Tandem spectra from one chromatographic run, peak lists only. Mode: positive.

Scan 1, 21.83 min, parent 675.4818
117.087=57
133.083=40
267.263=61
313.264=51
316.113=41
331.270=66
347.241=50
353.215=53
371.225=50
397.231=100
427.276=49
543.337=54
658.432=55
673.424=98

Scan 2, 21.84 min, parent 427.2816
118.064=11
132.076=6
260.162=7
283.179=6
309.274=7
321.256=5
347.247=29
348.257=15
356.257=6
393.250=6
409.267=100
410.269=32
411.306=10
427.281=76

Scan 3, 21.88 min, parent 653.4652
109.098=29
267.270=100
305.163=37
309.195=35
317.207=55
347.235=47
387.261=36
397.234=29
441.274=42
517.325=36
537.251=29
636.326=31
651.286=36
651.562=35

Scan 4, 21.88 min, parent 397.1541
98.091=60
118.063=57
119.088=38
255.171=72
288.135=31
296.286=100
309.277=41
331.211=31
339.269=31
347.231=55
357.277=32
371.248=39
378.214=31
395.258=79

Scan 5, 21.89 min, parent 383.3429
91.043=3
94.061=3
267.168=3
291.174=3
324.191=4
324.331=21
347.237=7
352.300=4
353.713=3
365.307=6
366.317=3
367.222=4
381.333=9
383.346=100

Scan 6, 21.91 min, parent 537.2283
106.069=64
118.061=100
174.127=64
319.173=55
331.207=74
332.199=65
335.196=72
346.188=48
357.265=66
359.161=46
483.303=47
521.355=50
534.336=49
535.295=72

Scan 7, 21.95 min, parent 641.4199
105.068=3
132.083=3
317.192=4
326.062=3
332.209=4
335.209=28
336.211=4
347.248=100
348.243=21
349.253=4
359.249=5
468.297=3
639.348=11
641.420=14

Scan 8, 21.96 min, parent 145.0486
112.020=71
113.031=100
114.025=41
122.053=28
126.069=40

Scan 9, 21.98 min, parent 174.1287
91.049=61
94.064=25
99.064=30
102.045=25
106.063=80
109.074=22
115.052=34
117.063=34
118.055=100
130.067=67
133.078=29
143.077=29
144.086=31
145.085=24

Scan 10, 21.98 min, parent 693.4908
132.083=2
174.130=8
347.249=100
348.252=27
349.256=3
520.369=2
521.366=2
693.488=52

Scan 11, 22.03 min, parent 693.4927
132.081=2
174.129=12
347.248=100
348.251=25
349.253=3
520.368=2
693.488=54

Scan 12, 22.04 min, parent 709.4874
347.249=100
348.250=32
361.229=88
362.232=39
363.243=32
387.278=33
504.303=21
528.341=53
534.346=78
535.351=52
542.348=61
543.352=39
651.403=40
707.469=65

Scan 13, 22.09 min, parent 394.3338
96.045=22
105.058=11
273.197=12
281.198=21
318.165=15
319.165=18
326.173=12
347.250=17
353.030=13
365.120=19
377.220=16
378.325=11
379.122=12
392.314=100

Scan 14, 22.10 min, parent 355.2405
105.065=13
118.068=9
132.073=12
144.071=11
260.156=10
266.171=9
272.178=31
315.187=14
317.186=9
326.202=19
331.214=17
339.199=10
347.247=100
348.253=33

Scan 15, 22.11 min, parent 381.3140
106.071=56
118.067=86
119.069=51
130.064=100
132.080=62
142.074=41
144.086=46
290.142=43
319.186=53
331.208=48
341.319=42
345.259=52
346.256=46
361.231=47

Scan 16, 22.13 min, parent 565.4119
267.265=93
268.270=52
299.011=41
309.184=43
311.289=53
347.246=100
391.091=36
391.284=36
397.231=49
449.222=46
459.271=37
530.323=39
547.336=37
563.363=77

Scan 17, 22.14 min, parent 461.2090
105.059=19
145.080=19
327.194=23
330.029=24
331.212=24
345.199=23
347.248=45
355.220=22
377.217=26
397.060=19
427.010=37
458.321=19
459.287=46
461.205=100

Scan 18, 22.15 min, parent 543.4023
133.081=82
275.163=52
283.248=53
292.054=59
309.176=64
310.191=72
327.203=69
345.191=55
371.225=52
397.237=57
458.255=51
528.335=55
529.298=52
541.344=100

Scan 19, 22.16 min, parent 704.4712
331.199=10
347.231=10
361.230=46
362.226=10
387.278=9
504.303=10
520.278=22
521.272=9
534.344=24
535.298=28
536.303=10
565.523=16
651.398=20
704.470=100

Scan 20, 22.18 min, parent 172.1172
89.028=71
93.051=32
102.039=43
112.023=33
116.061=100
117.054=32
130.166=22
133.082=32
143.079=29

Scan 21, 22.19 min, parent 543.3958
267.266=100
283.261=69
292.065=49
302.181=36
309.192=45
313.146=37
331.211=40
333.196=45
384.226=67
419.253=79
484.223=42
488.320=37
523.377=35
541.283=71

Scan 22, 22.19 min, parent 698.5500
145.124=25
347.257=42
348.246=95
349.254=43
361.182=31
375.189=54
387.282=21
431.190=23
542.175=28
681.506=57
682.507=33
695.488=45
696.325=100
696.466=53

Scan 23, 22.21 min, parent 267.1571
91.050=31
100.073=24
110.000=28
112.040=32
115.053=39
116.073=23
117.055=100
118.082=22
129.051=21
132.078=23
143.056=22
144.075=23
265.101=19
265.184=22

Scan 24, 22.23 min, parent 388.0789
105.073=9
106.062=16
125.073=13
221.098=9
253.058=16
275.212=10
341.200=10
356.055=100
357.059=17
358.045=10
369.266=10
371.256=10
386.287=16
388.076=51

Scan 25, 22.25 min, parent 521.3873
118.080=18
132.079=28
270.087=18
288.084=43
295.153=12
330.127=16
331.225=16
335.213=29
340.243=13
459.230=16
492.337=100
493.330=14
507.262=11
519.322=19

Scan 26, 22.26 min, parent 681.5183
174.128=19
325.274=24
343.281=100
347.240=23
355.262=40
372.251=18
384.163=18
413.221=18
434.159=20
448.162=18
471.285=20
662.304=20
678.393=47
679.389=89

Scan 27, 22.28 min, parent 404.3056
132.085=4
134.095=3
292.173=4
301.166=3
302.182=3
331.214=4
332.209=4
335.206=3
348.246=6
369.234=4
386.243=3
399.137=3
402.302=7
404.310=100

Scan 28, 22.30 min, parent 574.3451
106.066=15
115.062=12
118.065=17
132.084=31
174.132=65
347.245=19
371.242=15
381.115=11
387.212=17
532.281=13
556.444=26
558.463=12
572.354=22
574.343=100

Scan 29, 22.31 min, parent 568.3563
132.081=35
270.019=30
288.178=29
347.256=70
357.262=35
362.234=29
395.264=33
404.252=28
434.741=29
490.230=35
525.289=31
553.284=30
554.332=35
566.349=100

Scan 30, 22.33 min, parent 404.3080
106.059=2
110.051=2
115.052=2
118.065=2
134.094=11
267.129=3
270.065=2
277.199=3
292.180=3
332.218=3
333.209=2
348.247=2
355.205=2
404.303=100

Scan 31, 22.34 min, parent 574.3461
115.055=11
118.061=12
132.076=48
174.127=74
331.207=16
347.245=16
355.221=13
387.249=11
419.228=10
459.264=12
556.452=13
557.325=10
572.294=11
574.340=100

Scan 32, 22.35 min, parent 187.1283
88.014=34
102.046=18
103.049=32
104.053=40
105.053=36
115.059=14
125.963=9
130.064=100
134.057=18
144.081=90
147.068=9

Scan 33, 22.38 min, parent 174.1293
91.051=34
102.042=29
105.029=27
105.086=33
106.067=42
115.052=100
117.065=16
118.062=29
130.061=31
131.073=22
132.082=29

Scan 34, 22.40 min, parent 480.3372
106.065=14
117.058=7
118.064=49
130.066=7
131.073=8
132.080=100
133.082=11
134.097=38
144.079=18
145.090=13
158.096=9
159.106=12
174.130=93
480.331=18

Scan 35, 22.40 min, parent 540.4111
99.081=28
115.070=39
117.086=19
132.079=20
307.195=21
309.215=21
331.240=37
347.255=19
370.216=24
371.251=23
401.230=19
405.179=18
523.386=100
538.293=21

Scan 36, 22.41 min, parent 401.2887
280.690=58
292.171=36
294.137=27
301.163=34
332.214=48
341.191=41
355.236=32
357.220=51
370.020=29
371.766=26
382.285=30
383.300=38
385.260=32
399.342=100

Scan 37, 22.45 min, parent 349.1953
106.066=7
134.093=5
289.141=4
290.143=5
291.144=6
305.169=8
321.197=12
331.183=5
333.205=5
334.190=4
335.168=6
347.141=8
347.241=13
349.191=100

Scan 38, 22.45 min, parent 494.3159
118.064=7
174.136=4
265.136=31
266.141=5
306.171=4
321.200=6
353.245=4
357.214=6
425.336=5
438.254=100
439.256=33
475.348=4
478.312=9
494.322=33

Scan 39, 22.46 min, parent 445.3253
104.041=28
106.065=29
134.098=29
174.142=30
270.136=32
292.689=28
331.223=33
359.206=32
389.354=34
408.312=26
410.332=31
425.331=47
443.318=56
445.331=100

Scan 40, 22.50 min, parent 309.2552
91.048=5
102.088=100
103.095=6
106.069=9
109.098=5
118.061=16
132.080=4
155.156=4
184.170=11
275.174=4
293.199=5
300.212=6
307.131=4
307.233=5

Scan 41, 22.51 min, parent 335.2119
94.066=22
105.064=15
106.068=78
117.061=21
120.075=18
144.081=100
291.099=15
292.193=17
305.172=18
314.145=17
317.189=20
319.160=22
331.202=16
333.190=51

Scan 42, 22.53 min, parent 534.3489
106.062=3
118.064=10
132.078=13
174.130=14
175.135=4
323.193=4
347.247=100
348.251=25
359.220=4
371.224=3
377.216=4
478.274=4
506.285=3
532.328=7

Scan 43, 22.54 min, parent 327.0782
91.052=3
105.062=4
117.061=4
132.075=3
140.005=2
254.214=4
266.104=4
271.188=2
291.225=3
293.211=4
309.249=14
310.266=5
325.299=3
327.076=100

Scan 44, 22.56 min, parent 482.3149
105.075=4
118.064=7
131.074=5
132.082=12
133.093=5
174.131=4
347.254=12
348.238=4
393.316=5
411.328=100
412.329=23
413.330=6
429.338=34
430.332=12

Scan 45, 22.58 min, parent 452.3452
91.048=4
105.066=5
107.083=7
119.085=5
339.249=7
340.256=4
363.307=10
381.314=100
382.317=30
383.326=3
399.324=56
400.335=11
401.336=3
450.311=11

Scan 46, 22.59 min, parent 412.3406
125.070=96
130.063=100
298.245=64
303.261=64
327.164=65
333.156=89
365.187=66
366.331=77
373.211=71
375.190=89
385.170=67
392.184=72
410.253=77
410.378=64

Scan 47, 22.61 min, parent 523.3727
106.063=7
134.095=29
214.148=6
319.171=12
329.169=6
333.185=9
334.202=10
349.228=100
350.227=40
371.247=7
504.337=6
506.308=7
520.346=6
521.217=9

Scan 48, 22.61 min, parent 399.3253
99.096=7
271.217=8
283.235=9
284.136=10
307.219=7
309.276=12
332.191=7
363.288=7
371.727=8
381.159=9
381.313=100
382.320=27
392.212=9
397.364=41

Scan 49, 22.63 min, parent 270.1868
91.051=10
98.981=6
103.051=7
104.050=6
105.068=30
107.083=13
117.065=6
118.068=9
119.082=15
129.076=4
133.096=5
134.094=12
135.111=12
270.185=100

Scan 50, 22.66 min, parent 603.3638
331.186=100
332.180=36
333.162=12
370.151=23
385.191=18
390.136=9
393.191=9
402.178=77
403.212=10
417.199=18
418.226=12
499.294=51
501.313=16
601.408=29

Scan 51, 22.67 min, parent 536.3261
134.098=21
291.198=19
323.192=19
329.196=16
346.207=20
347.247=35
359.247=41
361.222=28
362.221=24
465.236=22
480.262=19
520.308=19
534.324=44
536.329=100

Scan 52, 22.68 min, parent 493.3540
105.065=63
132.086=85
279.202=81
286.141=68
301.161=75
322.149=100
347.264=71
353.288=79
361.198=79
371.223=74
387.281=74
429.275=63
441.224=65
475.235=84

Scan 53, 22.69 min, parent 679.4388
118.065=10
287.157=3
302.172=6
333.195=100
334.200=29
335.197=3
347.246=16
348.249=5
349.250=3
371.249=4
506.320=3
660.370=4
661.378=3
677.367=16

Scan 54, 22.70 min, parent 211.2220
91.057=27
97.060=62
98.049=62
105.064=44
107.083=90
109.063=31
111.079=77
112.020=29
113.077=29
114.090=52
115.055=100
116.059=37
132.055=41
140.042=28

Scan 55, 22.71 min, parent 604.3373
116.050=7
331.186=13
353.224=6
370.143=11
371.200=6
385.179=6
387.216=5
402.168=23
403.203=7
417.212=7
469.273=6
499.291=13
602.386=6
604.337=100

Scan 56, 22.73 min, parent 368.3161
97.092=25
116.055=25
132.104=27
158.096=14
253.149=17
266.184=16
310.252=32
324.323=100
325.338=15
331.202=17
347.231=24
348.278=17
351.244=16
366.314=61

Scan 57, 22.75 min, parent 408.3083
132.083=3
134.096=2
272.132=2
295.206=2
296.207=2
313.721=1
318.131=2
347.253=2
357.240=3
393.294=2
398.224=2
406.120=2
406.339=16
408.313=100

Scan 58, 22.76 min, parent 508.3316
135.082=2
162.094=3
305.163=3
319.184=2
320.189=4
335.211=42
336.216=8
371.242=2
389.255=6
390.256=2
455.314=2
492.297=2
506.307=4
508.331=100

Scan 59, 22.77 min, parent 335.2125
106.064=10
107.054=3
116.052=3
118.066=3
132.073=2
289.122=4
290.139=2
291.147=4
303.136=4
305.168=6
319.181=5
320.198=3
333.197=3
335.212=100

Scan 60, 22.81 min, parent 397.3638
275.159=3
278.243=9
280.706=3
291.216=3
310.238=4
315.186=5
345.231=5
347.246=4
378.276=4
379.298=6
380.177=3
381.316=3
395.343=7
397.359=100

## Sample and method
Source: Bacteria (unidentified marine isolate)
Instrument: micrOTOF-Q II
Sample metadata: method: C18 reverse phase, ESI positive, micrOTOF-Q II; setting: cnidarian-associated; extract: ethyl acetate; medium: A1 liquid medium; insecticidal activity class: C; material: bacterial culture extract
Title: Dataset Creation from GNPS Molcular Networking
